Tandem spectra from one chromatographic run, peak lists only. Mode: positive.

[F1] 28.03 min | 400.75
95.083 (int. 60)
107.083 (int. 72)
109.099 (int. 68)
119.082 (int. 100)
133.099 (int. 75)
135.115 (int. 63)
145.099 (int. 93)
147.115 (int. 91)
157.097 (int. 74)
159.113 (int. 83)
173.128 (int. 69)
377.247 (int. 65)
381.236 (int. 68)
381.241 (int. 89)

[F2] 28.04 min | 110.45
55.934 (int. 20)
57.934 (int. 100)
58.064 (int. 24)
59.072 (int. 10)
59.929 (int. 32)
62.928 (int. 29)
64.927 (int. 7)
71.928 (int. 40)
72.936 (int. 41)
77.037 (int. 11)
81.937 (int. 7)
89.938 (int. 6)
91.052 (int. 8)
98.960 (int. 7)

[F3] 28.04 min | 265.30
57.069 (int. 100)
58.028 (int. 17)
88.111 (int. 44)
105.066 (int. 5)
105.069 (int. 4)
107.083 (int. 5)
114.089 (int. 14)
119.084 (int. 5)
145.096 (int. 4)
159.968 (int. 5)
159.971 (int. 5)

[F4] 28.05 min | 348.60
105.033 (int. 58)
107.086 (int. 71)
109.098 (int. 96)
109.101 (int. 58)
119.082 (int. 100)
121.099 (int. 66)
131.082 (int. 59)
143.084 (int. 59)
145.101 (int. 61)
147.113 (int. 71)
157.097 (int. 58)
159.113 (int. 62)
185.127 (int. 60)
311.161 (int. 72)

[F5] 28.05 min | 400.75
95.084 (int. 68)
109.101 (int. 94)
119.084 (int. 100)
121.098 (int. 82)
131.082 (int. 88)
133.096 (int. 81)
133.099 (int. 80)
145.096 (int. 69)
147.117 (int. 90)
159.115 (int. 79)
173.130 (int. 72)
197.128 (int. 69)
373.179 (int. 68)
383.251 (int. 75)

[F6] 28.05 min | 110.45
55.934 (int. 17)
57.934 (int. 100)
58.064 (int. 26)
59.072 (int. 11)
59.929 (int. 34)
62.928 (int. 30)
64.926 (int. 6)
71.927 (int. 32)
72.936 (int. 30)
77.037 (int. 14)
81.935 (int. 6)
89.938 (int. 6)
91.052 (int. 10)
98.959 (int. 6)

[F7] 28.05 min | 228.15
55.053 (int. 54)
91.052 (int. 68)
93.069 (int. 51)
105.066 (int. 87)
105.069 (int. 84)
107.083 (int. 51)
119.084 (int. 100)
128.060 (int. 52)
131.082 (int. 58)
133.099 (int. 61)
143.084 (int. 62)
145.097 (int. 65)
155.082 (int. 51)
157.099 (int. 63)

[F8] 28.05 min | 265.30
57.069 (int. 100)
58.028 (int. 15)
88.111 (int. 63)
105.068 (int. 5)
107.083 (int. 5)
114.089 (int. 17)
114.094 (int. 7)
119.084 (int. 4)
121.099 (int. 4)
159.970 (int. 7)

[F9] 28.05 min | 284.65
57.069 (int. 100)
58.027 (int. 17)
60.080 (int. 13)
88.111 (int. 46)
93.067 (int. 6)
105.066 (int. 6)
107.083 (int. 7)
114.088 (int. 13)
114.091 (int. 14)
121.098 (int. 5)
161.963 (int. 5)
161.968 (int. 6)
277.066 (int. 26)
279.065 (int. 5)

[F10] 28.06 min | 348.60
69.069 (int. 83)
95.083 (int. 91)
105.068 (int. 96)
107.082 (int. 79)
119.082 (int. 90)
119.085 (int. 81)
121.099 (int. 94)
157.099 (int. 93)
159.111 (int. 89)
173.128 (int. 95)
310.344 (int. 77)
311.161 (int. 83)
329.173 (int. 100)
337.235 (int. 85)

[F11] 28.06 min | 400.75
95.083 (int. 66)
107.080 (int. 85)
107.083 (int. 80)
109.101 (int. 80)
119.085 (int. 79)
121.098 (int. 79)
133.099 (int. 78)
135.081 (int. 67)
145.099 (int. 68)
147.115 (int. 75)
157.097 (int. 75)
157.101 (int. 70)
159.115 (int. 100)
296.291 (int. 71)

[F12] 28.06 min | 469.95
236.144 (int. 21)
236.148 (int. 29)
437.260 (int. 19)
437.301 (int. 24)
442.253 (int. 28)
442.259 (int. 32)
442.271 (int. 22)
443.243 (int. 29)
460.266 (int. 100)
460.278 (int. 58)
461.263 (int. 31)
461.272 (int. 25)
461.278 (int. 26)
461.290 (int. 19)

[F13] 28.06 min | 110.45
55.933 (int. 20)
57.934 (int. 100)
58.064 (int. 29)
59.072 (int. 12)
59.929 (int. 38)
62.928 (int. 26)
71.928 (int. 38)
72.936 (int. 40)
77.037 (int. 11)
79.052 (int. 7)
81.935 (int. 9)
89.938 (int. 9)
91.054 (int. 9)
98.960 (int. 9)

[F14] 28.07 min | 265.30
57.069 (int. 100)
58.028 (int. 15)
88.111 (int. 58)
105.068 (int. 4)
114.089 (int. 17)
159.970 (int. 6)

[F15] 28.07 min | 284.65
57.069 (int. 100)
58.028 (int. 14)
60.080 (int. 11)
79.052 (int. 4)
88.111 (int. 58)
93.067 (int. 5)
93.070 (int. 4)
107.083 (int. 4)
114.088 (int. 13)
114.092 (int. 13)
121.099 (int. 5)
161.966 (int. 6)
277.069 (int. 28)
279.061 (int. 4)

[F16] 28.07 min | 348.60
69.069 (int. 59)
105.032 (int. 100)
107.083 (int. 66)
109.098 (int. 76)
119.084 (int. 65)
121.099 (int. 79)
133.101 (int. 53)
145.101 (int. 54)
159.113 (int. 60)
310.344 (int. 57)
311.161 (int. 54)
329.163 (int. 53)
337.235 (int. 81)
337.243 (int. 52)

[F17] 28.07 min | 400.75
105.068 (int. 63)
107.082 (int. 59)
107.085 (int. 66)
109.098 (int. 78)
119.084 (int. 74)
121.099 (int. 100)
133.099 (int. 69)
135.117 (int. 73)
145.097 (int. 66)
159.118 (int. 58)
171.117 (int. 59)
377.214 (int. 56)
381.272 (int. 61)
385.232 (int. 58)

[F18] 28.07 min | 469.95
236.146 (int. 22)
236.153 (int. 17)
435.319 (int. 18)
442.251 (int. 38)
442.259 (int. 29)
442.265 (int. 34)
451.203 (int. 18)
453.254 (int. 18)
460.269 (int. 100)
460.278 (int. 55)
461.257 (int. 23)
461.269 (int. 30)
461.278 (int. 31)
461.287 (int. 21)

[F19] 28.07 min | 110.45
55.933 (int. 16)
57.934 (int. 100)
58.064 (int. 23)
59.072 (int. 13)
59.930 (int. 31)
62.928 (int. 26)
65.038 (int. 7)
71.928 (int. 39)
72.936 (int. 35)
77.038 (int. 11)
81.935 (int. 7)
89.940 (int. 8)
91.054 (int. 9)
98.959 (int. 7)

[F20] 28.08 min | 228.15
79.052 (int. 52)
91.054 (int. 59)
93.070 (int. 51)
105.068 (int. 100)
105.071 (int. 62)
119.084 (int. 99)
129.068 (int. 51)
131.084 (int. 67)
133.101 (int. 58)
143.084 (int. 67)
145.097 (int. 61)
155.084 (int. 48)
157.099 (int. 66)
171.117 (int. 47)

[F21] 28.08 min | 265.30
57.069 (int. 100)
58.028 (int. 15)
88.111 (int. 64)
114.089 (int. 16)
159.970 (int. 5)

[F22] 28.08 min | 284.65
57.069 (int. 100)
58.028 (int. 15)
58.030 (int. 12)
60.080 (int. 12)
88.111 (int. 63)
89.115 (int. 5)
93.069 (int. 5)
105.066 (int. 5)
107.083 (int. 5)
114.089 (int. 16)
121.099 (int. 6)
161.968 (int. 7)
277.064 (int. 29)
277.073 (int. 16)

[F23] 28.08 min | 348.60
81.066 (int. 56)
105.032 (int. 60)
107.083 (int. 100)
109.098 (int. 67)
109.101 (int. 60)
119.084 (int. 74)
121.101 (int. 70)
133.099 (int. 59)
145.097 (int. 57)
185.131 (int. 58)
310.344 (int. 59)
319.224 (int. 59)
337.232 (int. 75)
337.240 (int. 80)

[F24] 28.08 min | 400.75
95.083 (int. 64)
105.066 (int. 61)
107.085 (int. 79)
109.101 (int. 85)
121.098 (int. 77)
133.099 (int. 87)
145.097 (int. 82)
147.117 (int. 72)
159.115 (int. 67)
161.131 (int. 66)
296.296 (int. 100)
309.274 (int. 64)
381.214 (int. 54)
397.272 (int. 55)

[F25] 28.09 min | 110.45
55.933 (int. 19)
57.934 (int. 100)
58.064 (int. 28)
59.071 (int. 11)
59.928 (int. 37)
62.928 (int. 33)
64.926 (int. 8)
71.928 (int. 43)
72.936 (int. 35)
77.038 (int. 12)
81.937 (int. 8)
89.938 (int. 9)
91.052 (int. 8)
98.960 (int. 10)

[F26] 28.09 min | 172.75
55.052 (int. 43)
62.928 (int. 40)
71.927 (int. 38)
77.036 (int. 36)
91.052 (int. 100)
105.068 (int. 73)
115.049 (int. 38)
115.052 (int. 42)
119.082 (int. 51)
128.059 (int. 44)
128.062 (int. 40)
129.068 (int. 44)
131.082 (int. 36)
143.083 (int. 35)

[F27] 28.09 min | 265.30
57.069 (int. 100)
58.028 (int. 16)
88.110 (int. 59)
105.068 (int. 4)
107.083 (int. 4)
114.091 (int. 15)
159.968 (int. 4)
159.971 (int. 4)

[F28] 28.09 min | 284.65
57.069 (int. 100)
58.028 (int. 16)
60.080 (int. 13)
88.110 (int. 55)
107.082 (int. 7)
114.089 (int. 17)
119.084 (int. 5)
121.099 (int. 7)
145.099 (int. 6)
161.963 (int. 5)
161.968 (int. 6)
277.064 (int. 27)
277.068 (int. 25)
279.070 (int. 6)

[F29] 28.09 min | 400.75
95.085 (int. 60)
109.100 (int. 62)
119.084 (int. 89)
121.098 (int. 81)
133.098 (int. 57)
147.113 (int. 69)
159.115 (int. 54)
171.115 (int. 55)
221.131 (int. 58)
296.293 (int. 85)
297.278 (int. 72)
298.135 (int. 56)
309.272 (int. 73)
392.140 (int. 100)

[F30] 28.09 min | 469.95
109.099 (int. 24)
121.099 (int. 26)
435.325 (int. 40)
437.245 (int. 29)
439.241 (int. 26)
442.253 (int. 35)
443.249 (int. 21)
443.266 (int. 21)
453.328 (int. 36)
454.339 (int. 22)
455.273 (int. 21)
460.271 (int. 100)
461.266 (int. 44)
467.270 (int. 32)

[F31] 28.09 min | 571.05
511.297 (int. 51)
511.313 (int. 38)
511.335 (int. 100)
511.344 (int. 55)
513.241 (int. 52)
513.308 (int. 39)
515.288 (int. 41)
527.254 (int. 46)
527.260 (int. 53)
527.266 (int. 38)
529.283 (int. 47)
543.263 (int. 52)
554.267 (int. 39)
567.228 (int. 54)

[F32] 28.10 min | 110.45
55.934 (int. 17)
57.934 (int. 100)
58.064 (int. 23)
59.072 (int. 10)
59.930 (int. 31)
62.928 (int. 29)
64.926 (int. 8)
71.927 (int. 35)
72.936 (int. 31)
77.037 (int. 12)
79.054 (int. 8)
81.935 (int. 8)
89.937 (int. 8)
91.052 (int. 9)

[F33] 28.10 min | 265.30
57.069 (int. 100)
58.028 (int. 19)
81.068 (int. 4)
88.110 (int. 48)
105.068 (int. 5)
107.083 (int. 5)
114.086 (int. 8)
114.091 (int. 15)
119.082 (int. 5)
121.099 (int. 4)
145.097 (int. 4)
157.099 (int. 4)
159.966 (int. 5)
159.970 (int. 4)

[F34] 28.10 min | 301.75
57.068 (int. 9)
95.083 (int. 5)
95.085 (int. 6)
105.068 (int. 5)
109.099 (int. 5)
119.082 (int. 5)
121.099 (int. 5)
133.099 (int. 5)
145.099 (int. 9)
296.293 (int. 100)
297.186 (int. 5)
297.290 (int. 14)
297.297 (int. 16)
299.164 (int. 5)

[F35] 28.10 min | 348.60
95.083 (int. 77)
107.083 (int. 66)
109.098 (int. 68)
119.082 (int. 75)
121.098 (int. 86)
133.099 (int. 88)
145.096 (int. 68)
157.099 (int. 87)
159.117 (int. 62)
310.344 (int. 81)
328.351 (int. 62)
328.356 (int. 61)
337.230 (int. 100)
337.237 (int. 95)

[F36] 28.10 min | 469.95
435.322 (int. 70)
435.328 (int. 58)
435.334 (int. 37)
439.241 (int. 35)
453.304 (int. 43)
453.328 (int. 46)
453.337 (int. 44)
460.265 (int. 100)
460.274 (int. 89)
461.263 (int. 44)
461.269 (int. 40)
461.275 (int. 61)
467.270 (int. 40)
467.276 (int. 40)

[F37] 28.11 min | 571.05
511.332 (int. 100)
512.335 (int. 40)
515.231 (int. 38)
515.260 (int. 40)
515.285 (int. 34)
523.283 (int. 36)
525.270 (int. 49)
527.286 (int. 67)
527.328 (int. 34)
529.267 (int. 42)
535.308 (int. 58)
539.310 (int. 43)
543.279 (int. 32)
569.300 (int. 31)

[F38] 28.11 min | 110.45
55.933 (int. 19)
57.934 (int. 100)
58.064 (int. 26)
59.071 (int. 10)
59.930 (int. 34)
62.928 (int. 31)
71.928 (int. 38)
72.936 (int. 30)
77.037 (int. 8)
81.935 (int. 7)
89.938 (int. 7)
91.052 (int. 9)
98.957 (int. 7)
98.960 (int. 7)

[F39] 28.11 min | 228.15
55.052 (int. 55)
77.036 (int. 49)
91.051 (int. 56)
91.054 (int. 60)
93.066 (int. 51)
105.068 (int. 100)
119.082 (int. 87)
129.068 (int. 50)
131.082 (int. 58)
133.098 (int. 51)
143.084 (int. 57)
145.099 (int. 50)
157.099 (int. 59)
169.097 (int. 50)

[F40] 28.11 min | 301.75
57.068 (int. 12)
71.083 (int. 5)
95.084 (int. 6)
107.083 (int. 6)
109.101 (int. 6)
119.084 (int. 6)
133.098 (int. 9)
159.115 (int. 6)
173.130 (int. 6)
296.294 (int. 100)
297.184 (int. 6)
297.288 (int. 12)
297.295 (int. 20)
299.198 (int. 6)

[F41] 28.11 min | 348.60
81.070 (int. 53)
107.083 (int. 100)
109.099 (int. 51)
119.082 (int. 77)
121.098 (int. 52)
133.098 (int. 60)
135.114 (int. 59)
145.101 (int. 57)
157.099 (int. 54)
159.113 (int. 52)
310.344 (int. 62)
328.353 (int. 63)
337.230 (int. 61)
337.238 (int. 77)

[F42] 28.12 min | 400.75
95.084 (int. 51)
109.098 (int. 63)
119.084 (int. 53)
121.098 (int. 52)
133.099 (int. 53)
147.113 (int. 59)
296.291 (int. 95)
298.131 (int. 58)
298.135 (int. 73)
309.272 (int. 57)
309.277 (int. 59)
379.259 (int. 45)
392.143 (int. 100)
392.149 (int. 62)

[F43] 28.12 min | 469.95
435.316 (int. 69)
435.322 (int. 75)
435.328 (int. 55)
453.293 (int. 36)
453.328 (int. 47)
453.337 (int. 60)
453.343 (int. 35)
457.238 (int. 34)
457.256 (int. 39)
460.263 (int. 92)
460.272 (int. 100)
461.266 (int. 37)
467.271 (int. 41)
467.277 (int. 39)

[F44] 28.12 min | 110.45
55.933 (int. 18)
57.934 (int. 100)
58.064 (int. 21)
59.072 (int. 10)
59.930 (int. 32)
62.928 (int. 25)
71.928 (int. 38)
72.937 (int. 27)
77.037 (int. 9)
79.052 (int. 7)
81.935 (int. 6)
89.938 (int. 6)
91.054 (int. 9)
98.960 (int. 7)

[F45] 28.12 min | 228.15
81.069 (int. 62)
91.052 (int. 78)
93.069 (int. 54)
105.066 (int. 98)
105.069 (int. 100)
119.082 (int. 93)
119.085 (int. 84)
129.067 (int. 63)
131.084 (int. 61)
133.098 (int. 77)
143.084 (int. 69)
145.097 (int. 73)
145.101 (int. 62)
157.097 (int. 53)

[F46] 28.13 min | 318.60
105.068 (int. 85)
107.082 (int. 60)
109.098 (int. 64)
119.085 (int. 100)
133.098 (int. 67)
143.084 (int. 61)
145.097 (int. 93)
147.113 (int. 66)
157.095 (int. 62)
159.113 (int. 74)
163.110 (int. 83)
171.113 (int. 58)
183.115 (int. 71)
312.356 (int. 59)

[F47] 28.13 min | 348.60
105.066 (int. 71)
105.071 (int. 62)
107.082 (int. 62)
109.101 (int. 67)
119.082 (int. 63)
119.085 (int. 62)
133.098 (int. 73)
145.099 (int. 66)
159.111 (int. 71)
183.114 (int. 61)
310.339 (int. 77)
310.347 (int. 72)
328.356 (int. 78)
337.227 (int. 100)

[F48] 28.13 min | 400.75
107.083 (int. 56)
109.099 (int. 50)
119.084 (int. 47)
121.101 (int. 51)
145.097 (int. 46)
296.289 (int. 93)
296.294 (int. 100)
298.128 (int. 57)
298.133 (int. 62)
298.138 (int. 45)
309.279 (int. 58)
392.129 (int. 41)
392.135 (int. 59)
392.143 (int. 67)

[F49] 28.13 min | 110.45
55.934 (int. 18)
57.934 (int. 100)
58.064 (int. 28)
59.072 (int. 10)
59.930 (int. 33)
62.928 (int. 29)
71.928 (int. 40)
72.936 (int. 38)
77.037 (int. 14)
81.935 (int. 8)
89.937 (int. 8)
89.940 (int. 8)
91.052 (int. 13)
98.960 (int. 9)

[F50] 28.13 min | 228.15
91.052 (int. 70)
93.067 (int. 62)
93.070 (int. 53)
105.068 (int. 100)
107.083 (int. 55)
119.085 (int. 89)
129.068 (int. 72)
131.086 (int. 53)
133.098 (int. 55)
143.084 (int. 67)
145.099 (int. 66)
145.102 (int. 66)
155.084 (int. 53)
157.097 (int. 61)

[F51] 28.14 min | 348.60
69.070 (int. 56)
81.070 (int. 59)
105.066 (int. 60)
107.083 (int. 62)
109.099 (int. 59)
119.082 (int. 78)
121.101 (int. 75)
133.099 (int. 73)
159.111 (int. 56)
159.115 (int. 67)
310.347 (int. 71)
328.353 (int. 100)
335.201 (int. 56)
337.240 (int. 68)

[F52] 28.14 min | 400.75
69.068 (int. 41)
107.083 (int. 42)
109.099 (int. 47)
119.084 (int. 42)
121.099 (int. 43)
121.102 (int. 40)
133.098 (int. 48)
159.117 (int. 39)
296.291 (int. 75)
298.128 (int. 62)
298.135 (int. 72)
392.140 (int. 100)
392.149 (int. 71)
392.154 (int. 38)

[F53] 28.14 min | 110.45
55.934 (int. 21)
57.934 (int. 100)
58.064 (int. 32)
59.071 (int. 9)
59.930 (int. 33)
62.928 (int. 29)
65.037 (int. 7)
71.927 (int. 42)
72.936 (int. 35)
77.037 (int. 12)
79.052 (int. 7)
89.938 (int. 9)
91.054 (int. 11)
98.960 (int. 9)

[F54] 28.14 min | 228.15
77.037 (int. 50)
93.067 (int. 61)
105.069 (int. 100)
107.085 (int. 55)
119.082 (int. 87)
119.085 (int. 77)
129.068 (int. 59)
131.084 (int. 60)
133.098 (int. 59)
141.067 (int. 49)
143.082 (int. 65)
145.099 (int. 64)
157.099 (int. 67)
159.115 (int. 54)

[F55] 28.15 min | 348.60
69.069 (int. 53)
105.069 (int. 54)
107.086 (int. 54)
109.098 (int. 70)
109.101 (int. 55)
119.084 (int. 82)
121.096 (int. 54)
123.116 (int. 54)
133.098 (int. 62)
145.097 (int. 76)
179.063 (int. 59)
310.344 (int. 87)
328.356 (int. 100)
339.205 (int. 55)

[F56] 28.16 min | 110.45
55.933 (int. 17)
57.934 (int. 100)
58.064 (int. 26)
59.072 (int. 9)
59.930 (int. 31)
62.928 (int. 29)
64.926 (int. 6)
71.928 (int. 36)
72.936 (int. 41)
77.037 (int. 10)
81.937 (int. 8)
89.937 (int. 9)
91.052 (int. 10)
98.958 (int. 6)

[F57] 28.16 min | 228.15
91.054 (int. 56)
93.069 (int. 54)
105.068 (int. 100)
119.084 (int. 99)
128.060 (int. 54)
129.066 (int. 50)
129.070 (int. 60)
131.084 (int. 63)
142.074 (int. 50)
143.082 (int. 61)
143.087 (int. 52)
145.099 (int. 56)
207.028 (int. 56)
207.032 (int. 57)

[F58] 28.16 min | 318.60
57.069 (int. 51)
105.068 (int. 54)
107.083 (int. 55)
119.084 (int. 81)
121.099 (int. 49)
131.081 (int. 54)
131.084 (int. 62)
145.101 (int. 59)
157.099 (int. 48)
157.102 (int. 62)
163.110 (int. 100)
183.115 (int. 65)
312.356 (int. 51)
312.361 (int. 52)

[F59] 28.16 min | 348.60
107.082 (int. 73)
109.099 (int. 84)
119.082 (int. 70)
119.087 (int. 83)
121.101 (int. 72)
133.099 (int. 65)
145.097 (int. 79)
145.101 (int. 74)
157.099 (int. 66)
179.059 (int. 78)
185.129 (int. 75)
310.339 (int. 64)
310.347 (int. 100)
328.358 (int. 67)

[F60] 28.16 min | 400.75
81.069 (int. 43)
105.069 (int. 45)
109.098 (int. 57)
109.101 (int. 57)
119.085 (int. 51)
121.099 (int. 55)
133.098 (int. 57)
145.101 (int. 45)
298.131 (int. 65)
298.135 (int. 77)
381.241 (int. 52)
391.223 (int. 46)
392.143 (int. 100)
392.151 (int. 51)

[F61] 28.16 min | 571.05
422.166 (int. 27)
511.332 (int. 28)
515.228 (int. 100)
515.273 (int. 39)
515.295 (int. 26)
516.232 (int. 33)
517.295 (int. 27)
523.280 (int. 33)
525.260 (int. 27)
527.296 (int. 27)
527.318 (int. 30)
529.277 (int. 28)
541.295 (int. 28)
543.299 (int. 26)

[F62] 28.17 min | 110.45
55.934 (int. 18)
57.934 (int. 100)
58.064 (int. 27)
59.071 (int. 9)
59.930 (int. 34)
62.929 (int. 25)
71.927 (int. 39)
72.936 (int. 36)
77.037 (int. 10)
81.935 (int. 7)
89.937 (int. 8)
91.052 (int. 9)
98.957 (int. 7)
98.960 (int. 6)

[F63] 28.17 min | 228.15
91.052 (int. 60)
105.069 (int. 100)
117.067 (int. 50)
119.084 (int. 89)
129.068 (int. 55)
131.084 (int. 68)
133.099 (int. 56)
143.084 (int. 63)
145.099 (int. 58)
157.095 (int. 55)
159.113 (int. 49)
190.999 (int. 64)
207.030 (int. 78)
207.034 (int. 73)

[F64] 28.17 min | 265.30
57.067 (int. 56)
57.069 (int. 49)
105.068 (int. 45)
107.082 (int. 43)
119.082 (int. 60)
119.085 (int. 50)
120.042 (int. 100)
131.084 (int. 41)
143.084 (int. 41)
145.099 (int. 45)
157.097 (int. 46)
157.101 (int. 45)
159.115 (int. 44)
171.115 (int. 41)

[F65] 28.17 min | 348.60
81.070 (int. 71)
107.082 (int. 68)
109.096 (int. 88)
109.099 (int. 97)
119.084 (int. 86)
121.099 (int. 84)
133.099 (int. 82)
145.096 (int. 65)
145.099 (int. 91)
147.117 (int. 66)
159.111 (int. 73)
173.130 (int. 63)
310.342 (int. 76)
328.358 (int. 100)

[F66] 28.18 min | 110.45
55.934 (int. 18)
57.934 (int. 100)
58.064 (int. 25)
59.071 (int. 10)
59.928 (int. 34)
62.928 (int. 23)
71.928 (int. 35)
72.936 (int. 33)
77.037 (int. 11)
81.937 (int. 6)
89.938 (int. 8)
91.051 (int. 9)
91.055 (int. 6)
98.960 (int. 8)

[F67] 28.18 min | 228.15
91.052 (int. 85)
93.069 (int. 58)
105.068 (int. 97)
105.071 (int. 85)
107.083 (int. 53)
119.084 (int. 100)
129.066 (int. 59)
131.082 (int. 75)
133.098 (int. 58)
143.083 (int. 63)
145.099 (int. 72)
190.999 (int. 69)
207.030 (int. 100)
207.034 (int. 99)

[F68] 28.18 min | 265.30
57.068 (int. 45)
105.066 (int. 45)
105.069 (int. 58)
107.083 (int. 53)
119.082 (int. 65)
120.042 (int. 100)
131.084 (int. 50)
131.087 (int. 43)
143.082 (int. 53)
145.097 (int. 51)
148.072 (int. 45)
157.097 (int. 58)
159.113 (int. 46)
171.113 (int. 51)

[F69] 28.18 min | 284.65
55.016 (int. 46)
57.067 (int. 55)
57.069 (int. 62)
60.079 (int. 100)
93.067 (int. 47)
107.083 (int. 60)
119.082 (int. 51)
145.101 (int. 46)
169.099 (int. 45)
191.139 (int. 50)
250.962 (int. 52)
250.966 (int. 64)
266.996 (int. 71)
267.003 (int. 45)

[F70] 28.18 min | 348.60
57.068 (int. 91)
95.084 (int. 74)
109.100 (int. 85)
119.081 (int. 80)
119.084 (int. 92)
121.099 (int. 97)
133.099 (int. 100)
145.099 (int. 78)
157.097 (int. 77)
159.113 (int. 85)
328.353 (int. 83)
328.358 (int. 75)
340.354 (int. 95)
340.359 (int. 91)

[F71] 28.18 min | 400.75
95.084 (int. 57)
107.082 (int. 68)
109.099 (int. 74)
119.082 (int. 56)
121.098 (int. 54)
133.096 (int. 56)
133.101 (int. 65)
135.117 (int. 53)
145.101 (int. 53)
159.117 (int. 67)
171.113 (int. 59)
298.133 (int. 71)
381.238 (int. 55)
392.143 (int. 100)

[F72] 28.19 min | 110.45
55.053 (int. 6)
55.933 (int. 17)
57.934 (int. 100)
58.064 (int. 23)
59.071 (int. 10)
59.928 (int. 31)
62.928 (int. 25)
71.928 (int. 33)
72.936 (int. 33)
77.037 (int. 9)
81.935 (int. 7)
89.937 (int. 6)
91.054 (int. 7)
98.960 (int. 8)

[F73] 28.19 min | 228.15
77.037 (int. 50)
91.052 (int. 59)
105.068 (int. 99)
119.084 (int. 100)
128.059 (int. 51)
131.082 (int. 50)
131.085 (int. 57)
133.099 (int. 51)
143.082 (int. 68)
145.099 (int. 77)
155.082 (int. 51)
157.099 (int. 57)
190.999 (int. 60)
207.030 (int. 97)

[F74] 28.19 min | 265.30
81.067 (int. 71)
105.065 (int. 69)
105.068 (int. 77)
109.099 (int. 71)
119.082 (int. 65)
120.042 (int. 100)
131.084 (int. 74)
131.087 (int. 66)
143.085 (int. 82)
157.097 (int. 74)
169.099 (int. 65)
171.113 (int. 80)
185.131 (int. 65)
256.299 (int. 65)

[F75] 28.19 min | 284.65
57.068 (int. 53)
60.079 (int. 100)
93.067 (int. 62)
105.068 (int. 62)
107.082 (int. 48)
119.084 (int. 50)
119.087 (int. 47)
121.099 (int. 57)
145.097 (int. 68)
183.117 (int. 45)
185.129 (int. 44)
250.969 (int. 47)
266.996 (int. 79)
267.001 (int. 90)

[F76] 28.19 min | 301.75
109.098 (int. 63)
119.084 (int. 67)
121.098 (int. 64)
145.101 (int. 59)
157.097 (int. 59)
169.099 (int. 47)
171.115 (int. 49)
183.113 (int. 47)
185.131 (int. 57)
199.148 (int. 46)
296.284 (int. 74)
296.291 (int. 100)
298.341 (int. 56)
298.346 (int. 57)

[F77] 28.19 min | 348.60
88.072 (int. 60)
105.068 (int. 65)
106.085 (int. 66)
107.082 (int. 76)
107.085 (int. 67)
119.081 (int. 83)
119.084 (int. 81)
121.101 (int. 83)
133.101 (int. 60)
145.101 (int. 67)
328.353 (int. 72)
328.358 (int. 59)
340.354 (int. 100)
340.359 (int. 68)

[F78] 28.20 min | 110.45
55.934 (int. 17)
57.934 (int. 100)
58.064 (int. 28)
59.072 (int. 9)
59.928 (int. 33)
62.928 (int. 29)
65.038 (int. 7)
71.928 (int. 34)
72.936 (int. 35)
77.037 (int. 11)
81.935 (int. 7)
89.938 (int. 8)
91.052 (int. 9)
98.960 (int. 8)

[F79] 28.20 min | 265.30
57.068 (int. 76)
93.069 (int. 73)
105.068 (int. 100)
107.083 (int. 76)
119.084 (int. 88)
120.040 (int. 63)
121.098 (int. 65)
131.082 (int. 80)
133.098 (int. 72)
143.082 (int. 70)
143.085 (int. 69)
145.097 (int. 82)
157.099 (int. 89)
171.116 (int. 77)

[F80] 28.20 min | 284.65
55.018 (int. 50)
57.069 (int. 69)
60.080 (int. 100)
105.068 (int. 68)
107.085 (int. 57)
119.084 (int. 64)
121.101 (int. 72)
133.099 (int. 76)
157.072 (int. 59)
191.139 (int. 61)
191.142 (int. 64)
250.966 (int. 70)
266.992 (int. 68)
266.999 (int. 71)

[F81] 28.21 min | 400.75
107.082 (int. 62)
109.099 (int. 65)
119.081 (int. 75)
119.084 (int. 93)
133.098 (int. 94)
135.115 (int. 67)
145.097 (int. 73)
145.101 (int. 60)
147.115 (int. 100)
171.115 (int. 68)
173.128 (int. 61)
173.131 (int. 60)
387.227 (int. 59)
387.260 (int. 68)

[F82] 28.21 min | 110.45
55.934 (int. 17)
57.934 (int. 100)
58.064 (int. 27)
59.072 (int. 8)
59.930 (int. 33)
62.928 (int. 26)
64.926 (int. 6)
71.927 (int. 34)
72.936 (int. 39)
77.036 (int. 12)
81.935 (int. 7)
89.938 (int. 10)
91.054 (int. 8)
98.960 (int. 7)

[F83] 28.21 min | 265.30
81.067 (int. 57)
81.070 (int. 60)
93.067 (int. 67)
105.069 (int. 80)
107.083 (int. 100)
119.082 (int. 74)
131.082 (int. 63)
143.083 (int. 87)
145.097 (int. 64)
145.101 (int. 58)
157.099 (int. 69)
159.115 (int. 77)
169.095 (int. 55)
171.115 (int. 56)

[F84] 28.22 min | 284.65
57.068 (int. 66)
57.070 (int. 65)
60.079 (int. 100)
81.067 (int. 66)
95.084 (int. 73)
107.083 (int. 90)
119.084 (int. 65)
121.099 (int. 97)
133.099 (int. 62)
135.113 (int. 62)
143.083 (int. 69)
250.964 (int. 80)
266.996 (int. 76)
267.001 (int. 61)

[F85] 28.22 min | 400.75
81.068 (int. 63)
107.082 (int. 91)
109.099 (int. 97)
119.081 (int. 72)
119.084 (int. 97)
121.096 (int. 65)
121.101 (int. 67)
123.114 (int. 61)
133.096 (int. 62)
133.099 (int. 75)
145.097 (int. 69)
147.117 (int. 67)
171.115 (int. 100)
391.220 (int. 60)

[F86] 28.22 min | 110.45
55.933 (int. 19)
57.934 (int. 100)
58.063 (int. 22)
59.072 (int. 11)
59.930 (int. 31)
62.928 (int. 26)
64.926 (int. 9)
65.037 (int. 7)
71.928 (int. 37)
72.936 (int. 44)
77.037 (int. 12)
81.935 (int. 9)
89.937 (int. 8)
91.052 (int. 10)

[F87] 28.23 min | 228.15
55.053 (int. 46)
79.052 (int. 54)
81.069 (int. 57)
91.054 (int. 70)
105.066 (int. 100)
107.082 (int. 52)
119.084 (int. 83)
129.068 (int. 54)
131.082 (int. 57)
133.098 (int. 51)
143.082 (int. 71)
145.097 (int. 70)
157.099 (int. 57)
207.030 (int. 55)

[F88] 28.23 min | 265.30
81.069 (int. 67)
93.067 (int. 80)
95.085 (int. 68)
105.068 (int. 87)
107.083 (int. 90)
119.082 (int. 100)
131.084 (int. 70)
133.098 (int. 66)
143.084 (int. 82)
145.099 (int. 82)
157.097 (int. 89)
157.101 (int. 78)
159.113 (int. 69)
171.115 (int. 82)

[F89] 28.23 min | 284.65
55.052 (int. 76)
57.068 (int. 81)
60.079 (int. 89)
60.081 (int. 100)
69.069 (int. 77)
79.052 (int. 69)
105.068 (int. 92)
107.085 (int. 86)
121.098 (int. 75)
121.101 (int. 84)
143.085 (int. 70)
145.101 (int. 68)
191.143 (int. 82)
266.996 (int. 70)

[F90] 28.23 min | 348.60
105.068 (int. 100)
106.083 (int. 76)
107.085 (int. 88)
109.098 (int. 85)
119.084 (int. 92)
121.098 (int. 83)
131.081 (int. 71)
131.084 (int. 70)
133.099 (int. 74)
145.096 (int. 69)
145.101 (int. 75)
159.115 (int. 70)
335.212 (int. 71)
345.230 (int. 69)

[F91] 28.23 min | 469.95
109.101 (int. 67)
236.142 (int. 100)
236.148 (int. 76)
437.272 (int. 59)
439.306 (int. 74)
441.306 (int. 60)
443.299 (int. 60)
443.305 (int. 67)
445.267 (int. 63)
451.271 (int. 58)
453.215 (int. 67)
455.354 (int. 59)
463.252 (int. 59)
465.255 (int. 59)

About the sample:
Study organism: Water
Study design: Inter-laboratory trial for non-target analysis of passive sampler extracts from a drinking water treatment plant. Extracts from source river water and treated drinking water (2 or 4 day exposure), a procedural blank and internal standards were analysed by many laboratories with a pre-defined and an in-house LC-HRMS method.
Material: river water passive sampler extract
Method: in-house method, reversed-phase LC-HRMS
MassIVE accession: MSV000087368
